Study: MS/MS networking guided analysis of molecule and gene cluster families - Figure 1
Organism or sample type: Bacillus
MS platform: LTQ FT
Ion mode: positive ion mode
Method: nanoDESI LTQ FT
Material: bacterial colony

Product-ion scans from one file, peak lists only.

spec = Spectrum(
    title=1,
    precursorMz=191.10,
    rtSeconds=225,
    mz=[102.0898, 116.1486, 123.0797, 131.1600, 132.0978, 139.1829, 143.1500, 144.1250, 145.1190, 146.1563, 147.0622, 148.1877, 149.1407, 150.0783, 154.1664, 155.1821, 160.9293, 162.0412, 163.0802, 164.0826, 170.9662, 172.2009, 173.0962, 174.0903, 175.1386, 179.0060, 182.1692],
    intensity=[30, 32, 138, 69, 28, 15, 20, 179, 48, 42, 134, 54, 44, 67, 17, 34, 65, 70, 28, 42, 32, 281, 999, 303, 80, 35, 156]
)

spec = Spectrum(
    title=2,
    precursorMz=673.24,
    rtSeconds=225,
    mz=[347.3651, 348.2915, 443.4886, 508.4174, 509.3024, 510.2657, 511.3219, 524.1404, 525.3691, 526.1849, 527.3339, 541.4498, 544.2148, 545.3331, 552.1693, 557.2372, 559.3739, 573.1723, 589.3506, 591.6648, 598.5750, 610.2115, 611.3069, 612.2660, 628.2486, 629.3278, 630.5662, 637.3447, 638.3458, 642.4292, 654.3292, 655.4409, 656.4263, 657.4570, 663.1486, 664.2139],
    intensity=[282, 245, 140, 136, 428, 970, 324, 155, 182, 195, 223, 257, 223, 242, 330, 283, 286, 151, 187, 135, 163, 221, 182, 228, 310, 352, 215, 209, 185, 216, 751, 999, 543, 235, 771, 183]
)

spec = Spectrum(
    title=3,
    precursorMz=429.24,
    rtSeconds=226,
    mz=[203.1577, 206.0453, 215.2374, 217.2620, 226.1551, 229.2718, 230.2352, 244.1779, 260.1789, 268.2925, 297.2308, 298.2243, 300.2688, 313.2253, 314.3048, 315.3181, 316.3564, 329.1490, 338.4105, 339.3013, 347.3743, 368.0763, 383.2198, 385.1986, 386.2987, 392.3136, 393.4014, 399.4740, 406.3869, 410.2697, 411.2737, 412.2345, 413.2736, 419.2392, 420.1481, 420.9633],
    intensity=[673, 334, 198, 122, 121, 285, 219, 216, 116, 114, 146, 126, 152, 179, 132, 133, 143, 178, 202, 169, 136, 203, 129, 116, 120, 141, 145, 113, 137, 999, 845, 462, 150, 810, 738, 236]
)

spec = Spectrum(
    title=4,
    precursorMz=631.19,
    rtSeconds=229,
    mz=[408.2536, 458.9320, 460.2527, 465.3962, 468.3638, 483.3462, 484.3543, 485.3745, 498.3220, 499.3079, 500.3055, 501.1454, 502.3951, 511.2550, 513.4015, 514.4957, 515.4082, 516.3862, 517.3729, 518.3682, 531.4033, 566.3975, 569.7159, 570.5029, 585.5757, 586.4174, 587.3390, 594.3391, 595.2971, 596.4571, 612.4188, 613.3824, 614.4669, 615.5551, 621.1677, 622.0380],
    intensity=[97, 155, 90, 108, 102, 157, 218, 123, 152, 108, 140, 186, 192, 111, 195, 110, 166, 188, 324, 113, 98, 112, 94, 121, 107, 227, 203, 97, 211, 163, 976, 999, 388, 93, 461, 282]
)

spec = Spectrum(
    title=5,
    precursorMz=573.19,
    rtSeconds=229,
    mz=[315.1935, 358.3291, 383.2721, 401.2286, 407.1653, 409.3256, 426.3870, 440.3685, 441.3102, 442.3492, 443.4893, 444.4084, 445.3834, 457.3401, 458.3523, 459.3405, 460.3423, 469.2397, 484.3314, 487.2754, 506.0565, 507.1816, 508.0271, 527.1245, 528.4205, 529.3629, 536.6093, 537.4053, 538.4133, 554.2938, 555.3115, 556.2958, 557.2891, 563.1106, 563.8259, 564.6599],
    intensity=[103, 106, 120, 195, 135, 105, 230, 122, 180, 158, 106, 173, 139, 164, 203, 133, 125, 233, 119, 279, 113, 158, 114, 219, 148, 139, 102, 166, 121, 721, 999, 409, 154, 393, 245, 269]
)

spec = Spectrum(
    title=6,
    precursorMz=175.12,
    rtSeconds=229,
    mz=[86.0956, 112.0589, 113.0847, 116.0967, 118.1378, 128.0629, 129.1133, 130.1064, 132.0474, 140.1723, 157.1015, 158.1402, 159.1599],
    intensity=[14, 80, 11, 498, 16, 20, 89, 426, 37, 29, 891, 999, 22]
)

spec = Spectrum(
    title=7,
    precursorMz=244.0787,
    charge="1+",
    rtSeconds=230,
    mz=[116.0261, 129.1116, 130.1639, 140.1617, 144.0747, 147.1822, 163.1723, 167.1671, 170.2043, 174.9701, 181.1295, 184.1397, 185.2009, 195.1815, 196.1747, 198.2126, 209.0020, 210.2067, 212.9493, 214.1792, 215.1509, 219.0343, 221.1444, 221.7579, 222.9317, 225.1599, 226.1946, 227.2783, 228.2491, 229.2312, 230.2387, 235.7286],
    intensity=[53, 206, 34, 21, 13, 30, 23, 23, 12, 30, 12, 21, 350, 22, 13, 70, 170, 28, 49, 47, 100, 31, 84, 17, 38, 188, 999, 448, 111, 16, 16, 237]
)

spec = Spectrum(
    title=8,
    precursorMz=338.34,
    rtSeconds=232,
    mz=[112.0950, 140.0307, 155.9262, 159.0982, 201.1581, 206.1972, 207.1782, 208.1097, 209.2114, 217.2746, 225.2869, 226.2044, 227.8865, 247.2099, 249.1774, 251.1738, 257.2551, 260.2806, 263.2636, 272.0753, 272.9458, 277.3315, 279.2311, 280.0070, 281.2147, 293.3514, 301.2912, 302.2223, 303.3391, 304.3140, 307.9668, 317.1428, 319.2487, 320.2139, 321.2656, 322.3692],
    intensity=[62, 74, 61, 80, 52, 56, 83, 76, 108, 166, 54, 91, 58, 68, 112, 105, 358, 85, 58, 148, 74, 58, 95, 72, 63, 100, 199, 76, 372, 77, 117, 78, 630, 318, 999, 225]
)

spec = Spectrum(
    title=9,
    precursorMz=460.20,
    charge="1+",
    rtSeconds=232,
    mz=[229.2019, 242.1581, 244.1860, 245.1958, 246.3027, 247.2303, 248.1516, 288.3400, 312.2150, 313.2670, 327.1890, 328.3550, 329.2669, 331.2878, 341.3074, 342.4244, 343.3403, 345.4103, 346.3209, 360.3142, 361.2615, 370.3785, 401.3959, 402.4604, 409.8772, 414.3575, 415.3806, 424.4497, 425.3826, 429.3673, 441.4516, 442.3848, 443.2783, 444.2309, 449.7435, 450.8230],
    intensity=[111, 93, 73, 178, 165, 88, 73, 97, 86, 86, 72, 114, 132, 139, 75, 113, 98, 235, 160, 94, 108, 102, 80, 723, 72, 68, 143, 258, 150, 83, 687, 999, 394, 92, 144, 779]
)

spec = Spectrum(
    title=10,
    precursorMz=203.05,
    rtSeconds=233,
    mz=[115.0950, 132.1669, 141.1443, 143.1860, 147.1687, 148.1269, 156.1565, 157.1527, 158.2004, 160.1772, 161.0333, 162.0911, 172.0733, 173.1410, 174.1364, 175.1352, 183.0206, 184.1578, 185.0972, 186.2062, 187.8848, 191.9114, 194.1489, 194.8566, 196.0665, 197.1077],
    intensity=[59, 570, 31, 317, 113, 63, 261, 669, 420, 92, 77, 59, 141, 91, 102, 249, 191, 285, 999, 249, 43, 284, 277, 216, 32, 44]
)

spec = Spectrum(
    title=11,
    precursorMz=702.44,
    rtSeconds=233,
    mz=[328.3504, 526.6772, 527.4481, 528.4873, 539.4944, 546.3942, 554.4390, 555.3727, 569.4149, 570.3864, 571.4575, 572.4614, 573.3994, 574.3850, 580.1072, 581.2765, 582.3293, 584.3544, 586.3393, 587.5969, 588.6154, 612.0352, 641.3359, 643.2626, 657.3483, 658.4377, 659.4541, 665.6113, 666.3597, 667.4802, 683.3204, 684.3139, 685.3433, 692.0751, 692.9694, 693.5994],
    intensity=[157, 121, 242, 182, 129, 162, 159, 228, 159, 166, 131, 113, 221, 117, 353, 169, 127, 106, 215, 215, 136, 218, 165, 124, 377, 340, 244, 179, 160, 164, 863, 999, 623, 503, 138, 188]
)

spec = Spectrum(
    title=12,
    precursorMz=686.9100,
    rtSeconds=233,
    mz=[353.2178, 434.2701, 457.2487, 466.4754, 473.4199, 515.3500, 516.3286, 538.5492, 540.3362, 545.7357, 553.3969, 554.3021, 555.3329, 556.3490, 557.3130, 564.0626, 565.0314, 566.1967, 571.4073, 572.4607, 588.4315, 605.5454, 625.4220, 629.4268, 641.4275, 642.3700, 643.4405, 644.5674, 650.5172, 667.4634, 668.4246, 669.3630, 670.3218, 676.7395, 677.6410, 678.5341],
    intensity=[107, 235, 106, 97, 99, 407, 171, 118, 127, 191, 135, 130, 129, 111, 131, 855, 109, 134, 178, 223, 106, 108, 100, 104, 143, 173, 623, 160, 150, 778, 999, 831, 270, 520, 365, 141]
)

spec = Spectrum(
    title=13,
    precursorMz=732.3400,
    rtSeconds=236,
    mz=[347.3035, 365.2318, 389.1503, 407.2285, 509.1914, 527.1151, 528.1704, 529.4067, 551.2678, 552.3788, 567.2196, 569.2604, 570.3616, 585.4341, 603.3610, 604.3987, 612.2428, 613.3627, 616.2455, 617.2769, 618.2676, 619.3242, 641.2999, 671.1495, 672.2760, 687.3699, 688.4527, 689.3259, 702.1521, 713.3008, 714.3634, 715.3914, 716.5574, 722.1431, 723.2401, 724.1323],
    intensity=[129, 138, 336, 185, 227, 427, 230, 123, 999, 232, 124, 420, 134, 149, 149, 157, 159, 154, 155, 234, 218, 148, 127, 829, 339, 188, 214, 152, 125, 689, 826, 864, 273, 148, 168, 136]
)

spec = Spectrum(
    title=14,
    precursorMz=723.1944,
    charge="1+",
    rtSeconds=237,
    mz=[482.4120, 496.6831, 561.2349, 579.3887, 588.6733, 593.1003, 595.3046, 596.4281, 597.4268, 598.5919, 603.1055, 608.3500, 609.5061, 610.4204, 611.4698, 612.4725, 613.4557, 622.2769, 627.3357, 629.4513, 652.4062, 653.1005, 661.3042, 664.3823, 679.7305, 680.4019, 681.4037, 682.4814, 689.4332, 690.4590, 694.5842, 706.2087, 707.3101, 708.3745, 709.4467, 716.7363],
    intensity=[100, 89, 90, 172, 93, 138, 116, 168, 195, 85, 129, 94, 160, 242, 186, 166, 114, 98, 122, 96, 98, 136, 96, 151, 91, 97, 224, 168, 100, 116, 120, 539, 999, 725, 366, 112]
)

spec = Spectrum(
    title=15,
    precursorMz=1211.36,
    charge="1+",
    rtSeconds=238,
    mz=[513.3058, 706.2892, 813.6054, 833.2560, 886.2633, 960.4276, 985.3302, 988.0320, 1028.2734, 1037.9330, 1045.3506, 1071.7084, 1072.8042, 1078.2382, 1080.8831, 1089.4254, 1095.7312, 1119.9624, 1124.2516, 1129.5479, 1141.1892, 1142.4480, 1152.5817, 1157.4778, 1158.4899, 1161.4608, 1163.9336, 1166.1414, 1167.2845, 1168.3047, 1175.3994, 1179.1471, 1191.4376, 1192.3052, 1193.4380, 1194.1000],
    intensity=[177, 270, 190, 164, 189, 226, 169, 186, 217, 306, 239, 185, 294, 204, 171, 164, 318, 322, 210, 270, 251, 219, 176, 332, 212, 199, 173, 169, 445, 166, 185, 345, 250, 999, 585, 213]
)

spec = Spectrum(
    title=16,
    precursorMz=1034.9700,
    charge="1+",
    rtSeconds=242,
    mz=[528.4236, 529.3491, 694.3304, 748.7588, 754.1495, 814.9418, 817.1918, 831.9286, 851.0795, 854.3149, 863.8361, 865.5107, 871.6591, 875.4816, 878.3904, 905.3051, 917.3529, 918.4902, 923.8212, 936.8469, 946.3778, 960.8741, 974.1891, 975.2363, 986.9757, 990.3926, 991.5039, 998.1984, 998.9448, 1003.1354, 1004.1476, 1015.8416, 1016.6533, 1017.4856, 1018.1718, 1026.5626],
    intensity=[124, 147, 195, 174, 128, 122, 133, 140, 228, 163, 159, 192, 176, 166, 155, 181, 177, 184, 127, 136, 128, 271, 337, 165, 146, 500, 326, 174, 237, 130, 220, 668, 666, 999, 261, 149]
)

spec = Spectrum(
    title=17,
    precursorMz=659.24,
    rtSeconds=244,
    mz=[383.2444, 401.2430, 414.3899, 430.2957, 431.2492, 469.2048, 487.2069, 496.2884, 511.2201, 512.3256, 526.2629, 527.1615, 529.2206, 530.3242, 531.4231, 538.4568, 543.3948, 544.4834, 545.3997, 555.3105, 558.9755, 569.3346, 573.2540, 584.7057, 596.3008, 600.9242, 614.3740, 615.3043, 622.3668, 623.3318, 628.3652, 640.2944, 641.3881, 642.4803, 649.0869, 650.3396],
    intensity=[180, 140, 101, 140, 137, 180, 163, 101, 187, 124, 114, 255, 122, 224, 101, 106, 291, 232, 210, 277, 109, 93, 249, 96, 96, 113, 152, 169, 120, 108, 128, 999, 905, 313, 563, 248]
)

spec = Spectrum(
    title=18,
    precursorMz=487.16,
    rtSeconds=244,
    mz=[227.1583, 229.2696, 242.2246, 244.2356, 245.2223, 260.2876, 297.2699, 315.2076, 341.3487, 355.2441, 356.3289, 357.3032, 358.2343, 359.2559, 366.1645, 367.2365, 369.2269, 371.2194, 372.2492, 373.2723, 374.2902, 375.3286, 383.3485, 420.9559, 427.3536, 428.6937, 442.3137, 444.2141, 450.1416, 452.3791, 468.3376, 469.3372, 470.3774, 477.1494, 477.9934, 478.7878],
    intensity=[101, 98, 95, 153, 349, 133, 99, 144, 141, 235, 154, 98, 108, 127, 109, 108, 98, 400, 184, 164, 122, 305, 108, 93, 149, 93, 172, 103, 99, 124, 792, 999, 410, 395, 478, 173]
)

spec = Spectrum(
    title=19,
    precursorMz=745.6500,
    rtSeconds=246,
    mz=[469.2566, 487.2406, 516.3471, 517.3969, 527.2762, 555.1835, 573.3309, 582.4903, 583.3545, 597.4481, 598.3978, 599.3500, 613.2455, 615.3088, 616.2535, 617.3593, 625.4207, 629.4659, 630.5138, 631.3345, 641.3174, 659.3846, 671.5900, 682.4315, 684.5394, 700.4163, 701.3933, 702.4169, 709.3060, 714.2010, 726.4408, 727.4680, 728.4109, 729.4625, 735.6648, 736.6672],
    intensity=[276, 296, 155, 121, 507, 487, 215, 112, 127, 96, 113, 97, 141, 107, 187, 141, 121, 210, 140, 142, 336, 324, 113, 115, 114, 167, 163, 111, 121, 97, 749, 999, 481, 133, 235, 103]
)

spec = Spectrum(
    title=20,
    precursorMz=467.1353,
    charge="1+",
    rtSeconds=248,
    mz=[286.2928, 296.0952, 303.3547, 304.3161, 305.2273, 335.2360, 336.1964, 338.2917, 346.9459, 349.3390, 351.2182, 353.1876, 354.3908, 363.6769, 364.4376, 376.2996, 393.2453, 395.2688, 399.6501, 404.2362, 406.4444, 407.2851, 409.3057, 420.4844, 422.3410, 423.2890, 431.3447, 436.3612, 437.3646, 445.4524, 448.2867, 449.2527, 450.2546, 451.1255, 457.2112, 457.9382],
    intensity=[97, 121, 115, 203, 261, 216, 106, 375, 326, 108, 106, 148, 167, 172, 101, 112, 107, 121, 139, 159, 120, 199, 283, 169, 295, 206, 122, 121, 192, 114, 903, 904, 252, 186, 999, 288]
)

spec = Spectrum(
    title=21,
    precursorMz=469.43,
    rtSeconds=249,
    mz=[226.2403, 229.2658, 307.1619, 322.2488, 337.1613, 338.1244, 339.1517, 340.2283, 341.2214, 349.2434, 354.2297, 355.3272, 357.3050, 363.0209, 369.1566, 370.3311, 379.1625, 381.2292, 395.0748, 399.3704, 409.2664, 411.5020, 424.2843, 425.1409, 434.3471, 435.4110, 439.5131, 447.4861, 450.2385, 451.2613, 452.2764, 453.3771, 459.2824, 460.1695, 461.0939, 462.1701],
    intensity=[111, 111, 120, 165, 121, 117, 96, 243, 151, 118, 112, 257, 88, 104, 112, 98, 97, 90, 101, 91, 113, 152, 122, 193, 123, 107, 114, 104, 513, 999, 567, 215, 237, 488, 450, 120]
)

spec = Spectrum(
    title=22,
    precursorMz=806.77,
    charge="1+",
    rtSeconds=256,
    mz=[625.4091, 640.4391, 644.4073, 658.3692, 659.3837, 668.5410, 674.4879, 675.4225, 676.3395, 677.3903, 678.3324, 686.5972, 687.4973, 689.2014, 690.3099, 691.4733, 692.4495, 731.4971, 742.2798, 744.7035, 746.3395, 748.1571, 754.7385, 761.3977, 762.3661, 763.3982, 770.5677, 774.2942, 776.0979, 783.8549, 787.3971, 788.3766, 789.3522, 790.4099, 796.5730, 797.5944],
    intensity=[98, 71, 105, 71, 97, 110, 90, 78, 72, 146, 112, 68, 69, 69, 98, 117, 109, 81, 75, 87, 69, 72, 82, 132, 181, 175, 82, 85, 78, 70, 593, 999, 442, 171, 212, 98]
)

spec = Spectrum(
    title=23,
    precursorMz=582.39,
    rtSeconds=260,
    mz=[402.4837, 421.2982, 434.3384, 435.2173, 436.1570, 444.1660, 449.5016, 450.3602, 451.1953, 452.2747, 453.3407, 454.3496, 462.3805, 466.3435, 467.4018, 468.3590, 482.4388, 483.6557, 484.3238, 492.4103, 519.2682, 520.2489, 524.9790, 537.3372, 538.3829, 539.4565, 545.2439, 547.3170, 552.3756, 559.3413, 563.2968, 564.3007, 565.2491, 569.5273, 572.6639, 573.6680],
    intensity=[132, 101, 119, 119, 102, 154, 104, 177, 133, 172, 217, 148, 104, 149, 142, 202, 97, 167, 121, 104, 118, 111, 104, 266, 172, 151, 126, 96, 115, 97, 999, 779, 519, 119, 584, 279]
)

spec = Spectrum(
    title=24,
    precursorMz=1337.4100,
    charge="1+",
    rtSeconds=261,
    mz=[509.2648, 510.3484, 527.2976, 629.3903, 671.3157, 672.3636, 689.3027, 690.3735, 731.3589, 791.2287, 792.2579, 833.3203, 834.4097, 851.3013, 852.4410, 953.3068, 954.2035, 995.3290, 996.4321, 1013.3721, 1014.4365, 1115.3260, 1116.4927, 1157.3788, 1158.4371, 1175.4114, 1176.4525, 1217.4105, 1218.5470, 1247.4728, 1277.4227, 1278.5444, 1317.3934, 1318.7906, 1319.4309, 1320.5088],
    intensity=[151, 23, 43, 29, 260, 51, 126, 36, 16, 50, 14, 316, 92, 339, 108, 93, 32, 372, 79, 607, 173, 98, 33, 401, 166, 764, 314, 155, 71, 22, 999, 444, 18, 28, 67, 45]
)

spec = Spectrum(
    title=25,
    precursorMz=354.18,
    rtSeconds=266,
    mz=[132.1300, 156.0515, 165.0975, 174.0776, 183.1802, 191.0599, 192.0188, 221.1916, 225.2500, 239.2522, 254.3006, 255.2059, 263.2029, 264.2558, 267.2498, 271.3409, 272.2152, 273.3255, 283.2967, 293.1106, 294.1087, 298.0821, 307.2844, 308.2524, 309.3296, 323.1907, 324.2841, 325.1426, 326.3137, 331.1256, 331.9232, 335.1364, 336.2818, 337.3703, 345.3916, 346.3212],
    intensity=[166, 75, 77, 162, 97, 97, 79, 146, 71, 67, 145, 188, 380, 983, 144, 79, 999, 313, 68, 176, 79, 70, 87, 67, 140, 65, 126, 73, 96, 119, 118, 533, 675, 310, 556, 107]
)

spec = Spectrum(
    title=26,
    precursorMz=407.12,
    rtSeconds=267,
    mz=[203.0757, 213.2431, 226.1196, 227.1893, 242.2414, 245.2264, 260.2571, 266.2556, 275.1988, 276.3096, 279.2108, 287.1246, 288.2654, 289.1944, 294.2589, 295.2264, 308.3238, 310.3010, 317.2818, 323.3654, 347.1856, 348.2722, 350.3834, 360.3340, 361.3120, 362.2929, 363.2973, 370.3206, 371.2676, 385.9487, 388.2772, 389.2644, 390.2087, 397.1733, 398.0622, 398.9156],
    intensity=[224, 103, 127, 57, 88, 185, 53, 49, 57, 56, 71, 75, 65, 121, 85, 77, 70, 69, 126, 64, 999, 124, 60, 99, 65, 88, 63, 109, 102, 51, 392, 916, 197, 231, 310, 183]
)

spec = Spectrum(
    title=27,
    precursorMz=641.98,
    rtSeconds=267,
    mz=[299.1487, 398.4497, 469.4406, 494.3579, 495.3237, 496.3730, 509.4293, 510.4000, 511.2823, 512.3316, 513.4125, 514.4706, 521.2488, 522.3588, 525.2238, 526.2443, 527.2969, 528.3900, 529.3825, 577.1854, 580.4788, 581.2948, 583.7648, 596.7308, 597.4285, 598.3322, 605.2914, 606.3530, 607.5109, 622.6034, 623.5380, 624.4221, 625.4853, 631.7057, 632.5358, 633.5235],
    intensity=[111, 112, 110, 97, 169, 98, 186, 90, 93, 235, 205, 124, 193, 135, 144, 236, 267, 203, 106, 110, 101, 103, 103, 102, 199, 125, 135, 184, 96, 323, 999, 740, 290, 236, 356, 181]
)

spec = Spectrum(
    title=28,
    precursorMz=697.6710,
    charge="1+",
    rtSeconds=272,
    mz=[454.3996, 455.4060, 456.3394, 470.3662, 471.3344, 484.3867, 527.0941, 528.3297, 529.1227, 543.0776, 550.5751, 551.3954, 552.3220, 567.3253, 569.3098, 570.2407, 571.3246, 578.2805, 583.3865, 584.4053, 585.3828, 627.3844, 637.3897, 638.1880, 640.2217, 654.3506, 655.3822, 656.3875, 662.3351, 663.3258, 680.3518, 681.3684, 682.3862, 683.3099, 689.2251, 690.1773],
    intensity=[124, 128, 80, 153, 132, 96, 258, 86, 103, 106, 83, 187, 132, 179, 135, 181, 144, 115, 220, 243, 184, 107, 87, 87, 96, 176, 621, 132, 165, 136, 802, 999, 423, 101, 567, 239]
)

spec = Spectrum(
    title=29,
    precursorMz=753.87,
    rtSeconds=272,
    mz=[249.2173, 267.2130, 411.1064, 429.2046, 501.5966, 509.2455, 527.3037, 571.4851, 588.0846, 589.2507, 593.3643, 606.3580, 622.3521, 623.4791, 624.3648, 625.3751, 626.5061, 634.4125, 637.2552, 638.4952, 639.4929, 641.3591, 680.9435, 692.5466, 693.3942, 709.4089, 710.4281, 717.4832, 718.4268, 722.3242, 734.4774, 735.3739, 736.4487, 737.5593, 744.1598, 745.0406],
    intensity=[84, 97, 88, 332, 97, 99, 102, 105, 120, 101, 124, 94, 99, 140, 200, 128, 157, 94, 138, 159, 165, 132, 90, 122, 85, 191, 160, 92, 96, 90, 233, 756, 999, 200, 230, 107]
)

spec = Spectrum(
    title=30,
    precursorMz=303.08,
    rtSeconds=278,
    mz=[129.1562, 130.1107, 143.1814, 147.1188, 158.1702, 166.1744, 171.1444, 175.2216, 186.1401, 187.1673, 204.1541, 205.1427, 213.2296, 214.2714, 221.0615, 222.0760, 227.1462, 228.2190, 245.2509, 246.2048, 256.2439, 257.1368, 258.2044, 260.3138, 266.1955, 267.0885, 268.2351, 272.2557, 274.0120, 280.0341, 284.1731, 285.2130, 286.2311, 287.2880, 293.3172, 296.2719],
    intensity=[185, 87, 41, 220, 41, 45, 198, 181, 56, 63, 134, 181, 670, 54, 114, 53, 118, 45, 351, 42, 57, 88, 83, 66, 75, 41, 76, 132, 47, 41, 350, 999, 271, 289, 611, 51]
)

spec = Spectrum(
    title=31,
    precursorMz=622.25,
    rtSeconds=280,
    mz=[279.1625, 400.2990, 407.3538, 457.2672, 459.3785, 460.3486, 474.4573, 475.2793, 490.3058, 491.2997, 492.4462, 493.3661, 501.4052, 504.3777, 506.3315, 507.5273, 508.4121, 509.4020, 521.4496, 523.3152, 544.6317, 550.2109, 557.1872, 562.2592, 577.4404, 578.4824, 585.4851, 586.3768, 590.7407, 592.2643, 603.2501, 604.3315, 605.3445, 606.4852, 612.1914, 613.1339],
    intensity=[87, 99, 87, 85, 96, 92, 107, 96, 91, 114, 113, 119, 99, 172, 168, 182, 116, 86, 87, 98, 83, 102, 84, 110, 195, 195, 124, 135, 97, 81, 999, 822, 271, 106, 592, 369]
)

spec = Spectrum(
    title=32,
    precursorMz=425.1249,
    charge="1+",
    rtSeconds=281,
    mz=[203.1994, 211.1914, 215.1993, 229.1957, 230.2239, 238.1564, 245.0525, 246.2058, 255.2928, 261.1418, 264.2834, 266.1822, 277.1889, 288.1430, 294.3506, 295.2403, 305.0240, 308.3232, 312.2698, 326.3053, 327.3077, 336.3308, 343.8496, 345.2993, 365.1728, 367.2325, 380.6906, 381.3227, 383.3770, 390.2658, 407.1322, 408.2619, 409.1809, 416.1319, 417.2233, 417.8394],
    intensity=[149, 37, 68, 47, 40, 36, 999, 61, 63, 51, 132, 39, 42, 53, 54, 47, 67, 51, 92, 45, 38, 100, 52, 191, 116, 59, 37, 37, 37, 45, 234, 190, 84, 221, 217, 67]
)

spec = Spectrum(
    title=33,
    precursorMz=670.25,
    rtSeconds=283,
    mz=[345.3867, 347.2022, 417.1938, 426.1793, 498.3971, 499.1696, 507.3804, 508.3967, 509.2639, 522.3257, 523.2880, 527.1768, 536.3911, 538.4519, 540.3099, 541.3806, 542.4584, 552.5215, 554.5793, 555.4614, 556.4696, 557.3824, 569.3362, 570.3984, 579.4838, 588.4336, 608.4370, 625.3994, 626.4100, 637.9254, 651.3923, 652.4059, 653.3782, 660.1677, 660.8895, 661.6074],
    intensity=[93, 316, 141, 132, 150, 106, 264, 131, 928, 112, 114, 117, 102, 133, 134, 134, 117, 106, 151, 138, 115, 109, 97, 125, 203, 330, 122, 147, 158, 109, 999, 585, 301, 450, 156, 108]
)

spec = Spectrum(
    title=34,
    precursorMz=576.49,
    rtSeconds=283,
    mz=[244.2868, 315.0905, 333.2390, 346.2421, 347.3955, 361.3186, 428.3868, 429.3716, 443.4457, 444.3058, 445.2021, 446.2735, 447.2555, 448.2695, 456.3851, 458.4602, 459.4085, 460.4329, 461.4709, 462.2898, 463.1338, 476.4362, 487.3715, 517.6974, 531.3207, 532.5669, 539.4093, 540.3073, 541.2932, 549.1309, 557.3204, 558.3296, 559.3344, 566.3167, 567.0295, 567.9976],
    intensity=[69, 91, 85, 71, 112, 73, 74, 182, 72, 88, 125, 124, 101, 104, 96, 105, 83, 96, 125, 88, 95, 77, 90, 100, 109, 175, 80, 142, 94, 79, 845, 999, 351, 125, 309, 219]
)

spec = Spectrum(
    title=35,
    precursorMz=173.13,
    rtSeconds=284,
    mz=[70.0814, 86.1146, 112.0956, 113.1540, 114.1154, 127.1161, 128.1048, 129.1593, 130.1310, 131.1743, 135.8795, 137.0233, 140.9316, 143.0910, 143.9254, 145.1258, 149.1411, 154.0558, 155.0889, 158.1335],
    intensity=[297, 215, 51, 111, 138, 290, 127, 90, 82, 70, 16, 234, 22, 56, 95, 31, 65, 269, 999, 37]
)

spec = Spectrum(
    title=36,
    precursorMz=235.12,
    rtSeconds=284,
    mz=[84.1076, 110.1252, 118.0728, 129.0952, 130.1104, 137.9453, 147.1256, 162.2044, 163.1176, 166.0443, 167.1387, 174.0482, 175.0994, 188.2220, 189.1704, 190.2220, 191.2359, 193.1664, 198.2208, 203.9949, 204.8868, 207.1217, 208.2637, 214.0183, 214.8349, 216.1165, 217.1434, 218.0565, 219.0600, 221.8315, 223.0175, 223.8472, 225.0979, 225.8761, 227.0114, 229.2042],
    intensity=[45, 791, 810, 142, 22, 154, 25, 999, 99, 811, 86, 29, 18, 41, 30, 267, 82, 18, 37, 36, 34, 622, 51, 15, 26, 332, 558, 301, 28, 15, 15, 20, 84, 117, 80, 91]
)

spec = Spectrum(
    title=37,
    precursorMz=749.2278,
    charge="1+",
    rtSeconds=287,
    mz=[365.1564, 407.2763, 562.2743, 584.4020, 587.3492, 588.3606, 602.6046, 612.4738, 618.4487, 620.3743, 621.6857, 629.7233, 631.3936, 633.4506, 634.4133, 635.4155, 641.6472, 650.4408, 657.8768, 668.5606, 675.1648, 688.3551, 689.3949, 690.4360, 704.0066, 704.8180, 705.5959, 706.5361, 712.4601, 713.4531, 730.2793, 731.3857, 732.3661, 733.4709, 734.4794, 740.7980],
    intensity=[123, 548, 114, 144, 121, 107, 126, 110, 141, 232, 227, 231, 107, 144, 163, 109, 207, 116, 126, 267, 119, 110, 150, 212, 196, 196, 186, 166, 186, 156, 631, 999, 794, 308, 105, 171]
)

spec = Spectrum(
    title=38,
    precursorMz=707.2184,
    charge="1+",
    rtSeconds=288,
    mz=[365.2158, 366.1896, 466.2898, 474.1706, 537.3196, 545.5245, 546.9717, 561.2794, 562.2546, 576.3820, 577.3970, 579.3878, 580.4753, 588.5267, 591.3823, 593.3015, 594.2916, 595.2662, 596.3843, 622.6658, 647.5477, 664.2711, 665.3542, 666.3491, 671.2660, 672.3826, 673.3276, 681.4904, 685.9291, 689.5623, 690.4429, 691.4291, 692.3771, 698.7015, 699.6190, 700.4489],
    intensity=[768, 999, 65, 65, 63, 98, 80, 80, 68, 67, 120, 92, 70, 66, 81, 103, 68, 99, 64, 72, 68, 160, 127, 65, 77, 76, 85, 64, 65, 351, 483, 559, 170, 179, 254, 63]
)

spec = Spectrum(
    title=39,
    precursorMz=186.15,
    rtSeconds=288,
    mz=[69.0818, 86.0859, 87.0909, 106.1398, 113.0927, 114.0787, 115.1476, 116.1350, 122.0289, 125.1170, 129.1133, 136.9661, 138.1008, 139.1620, 141.0567, 142.1004, 143.0742, 144.1837, 145.1580, 156.2041, 157.1077, 158.1371, 158.9900, 164.8773, 167.0273, 168.0775, 169.1558, 170.2063, 171.8526, 175.2003],
    intensity=[13, 41, 15, 18, 42, 19, 20, 34, 45, 40, 41, 19, 20, 53, 18, 147, 43, 40, 11, 12, 110, 90, 19, 23, 259, 570, 999, 21, 11, 28]
)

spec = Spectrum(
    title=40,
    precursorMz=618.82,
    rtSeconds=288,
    mz=[358.2444, 375.2133, 436.3692, 454.2972, 470.3188, 471.3246, 472.2987, 484.3182, 486.3449, 487.3130, 488.3887, 489.2792, 490.2247, 500.3985, 502.3945, 503.3601, 504.3281, 528.3381, 529.3827, 544.1638, 557.3461, 558.2794, 559.2413, 560.2521, 573.3936, 574.5465, 575.5026, 582.2997, 583.4089, 595.5867, 599.3477, 600.3490, 601.3179, 602.4973, 608.6090, 609.6130],
    intensity=[69, 70, 75, 67, 196, 132, 130, 77, 180, 103, 98, 133, 83, 83, 130, 155, 147, 93, 76, 71, 80, 241, 85, 148, 94, 138, 71, 126, 90, 79, 733, 999, 415, 70, 311, 216]
)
